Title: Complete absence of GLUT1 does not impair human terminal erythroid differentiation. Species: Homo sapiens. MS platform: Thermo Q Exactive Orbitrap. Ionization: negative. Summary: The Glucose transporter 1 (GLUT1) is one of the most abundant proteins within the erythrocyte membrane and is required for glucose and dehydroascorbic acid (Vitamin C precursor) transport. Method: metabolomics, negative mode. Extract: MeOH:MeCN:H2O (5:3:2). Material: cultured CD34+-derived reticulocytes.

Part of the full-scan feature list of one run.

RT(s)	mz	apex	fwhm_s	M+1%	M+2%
45	552.8366	1.5e4	6	-	-
45	354.9246	1.4e4	6	-	-
45	620.8237	1.2e4	5	-	-
45	402.9038	1.2e4	7	-	-
45	468.8755	1.2e4	8	-	-
45	372.9141	1.1e4	6	-	-
45	438.8857	1.1e4	7	-	-
45	456.8753	1.1e4	6	-	-
45	690.7701	1.1e4	4	-	-
45	568.8104	1.1e4	6	-	-
45	484.8495	1.1e4	8	-	-
45	472.8492	1.1e4	5	-	-
45	418.8785	1.1e4	9	-	-
45	590.8347	1.0e4	6	-	-
45	638.7558	1.0e4	5	-	-
45	384.9145	9.8e3	10	-	-
45	470.8909	8.9e3	6	-	-
45	278.9237	8.9e3	5	-	-
45	386.9298	8.8e3	7	-	-
45	506.8730	8.3e3	5	-	-
45	368.9402	7.5e3	6	-	-
45	528.7925	7.3e3	6	-	-
45	544.7662	7.0e3	5	-	-
45	556.7920	7.0e3	5	-	-
45	608.8048	7.0e3	5	-	-
45	488.8232	6.9e3	5	-	-
45	494.8522	6.8e3	6	-	-
45	646.8017	6.3e3	4	-	-
45	652.7706	6.2e3	4	-	-
45	664.7695	6.0e3	3	-	-
45	440.9018	5.9e3	4	-	-
45	692.7673	5.9e3	4	-	-
45	524.8430	5.7e3	5	-	-
45	612.7542	5.7e3	5	-	-
45	708.7418	5.5e3	3	-	-
45	378.8595	5.4e3	5	-	-
45	356.9402	5.4e3	5	-	-
45	130.9624	5.2e3	6	-	-
45	680.7439	5.2e3	5	-	-
45	676.7929	5.2e3	4	-	-
45	592.8304	5.2e3	5	-	-
45	574.8606	4.5e3	3	-	-
45	628.7281	4.5e3	4	-	-
45	584.7845	4.4e3	6	-	-
45	654.7308	4.4e3	5	-	-
45	622.8213	4.1e3	3	-	-
45	610.7967	3.9e3	6	-	-
46	220.9649	4.7e4	8	-	-
46	152.9769	3.4e4	9	-	-
46	386.8725	2.1e4	9	-	-
46	470.8336	2.0e4	7	-	-
46	336.8747	1.5e4	7	-	-
46	404.8621	1.4e4	6	-	-
46	486.8074	1.3e4	6	-	-
46	129.9744	1.1e4	13	-	-
46	210.9361	9.4e3	7	-	-
46	294.8978	9.3e3	6	-	-
46	114.9788	9.2e3	12	-	-
46	570.7679	8.1e3	5	-	-
46	452.9016	7.6e3	6	-	-
46	310.8720	7.5e3	6	-	-
46	596.7809	7.1e3	5	-	-
46	500.8235	7.0e3	6	-	-
46	444.8310	6.3e3	5	-	-
46	624.7793	6.1e3	6	-	-
46	562.8397	5.7e3	4	-	-
46	662.7768	5.6e3	4	-	-
46	512.8190	5.5e3	4	-	-
46	420.8358	5.5e3	6	-	-
46	580.8072	5.0e3	4	-	-
46	660.8178	4.8e3	4	-	-
46	338.8875	4.3e3	6	-	-
46	326.8457	4.2e3	5	-	-
46	426.0220	3.9e3	12	-	-
46	614.7507	3.9e3	3	-	-
46	694.7578	3.3e3	4	-	-
46	400.8883	9.8e3	11	-	-
46	578.8141	6.7e3	5	-	-
46	268.8873	6.0e3	7	-	-
46	360.8693	5.3e3	6	-	-
46	394.8333	4.7e3	5	-	-
46	678.7493	4.6e3	3	-	-
46	610.7626	4.2e3	4	-	-
46	530.7894	3.9e3	6	-	-
47	302.9112	3.1e4	10	-	-
47	252.9131	2.0e4	9	-	-
47	286.9374	1.9e4	9	-	-
47	402.8463	1.4e4	9	-	-
47	226.9101	1.1e4	7	-	-
47	300.9528	7.3e3	9	-	-
47	540.8180	7.2e3	5	-	-
47	172.9847	5.9e3	13	-	-
47	327.0607	5.3e3	9	-	-
47	324.8300	4.8e3	8	-	-
47	418.8203	4.8e3	7	-	-
47	343.0345	4.2e3	9	-	-
47	296.8951	4.0e3	5	-	-
47	184.9250	4.0e3	9	-	-
47	85.0279	3.4e3	5	-	-
47	166.9740	3.4e3	15	-	-
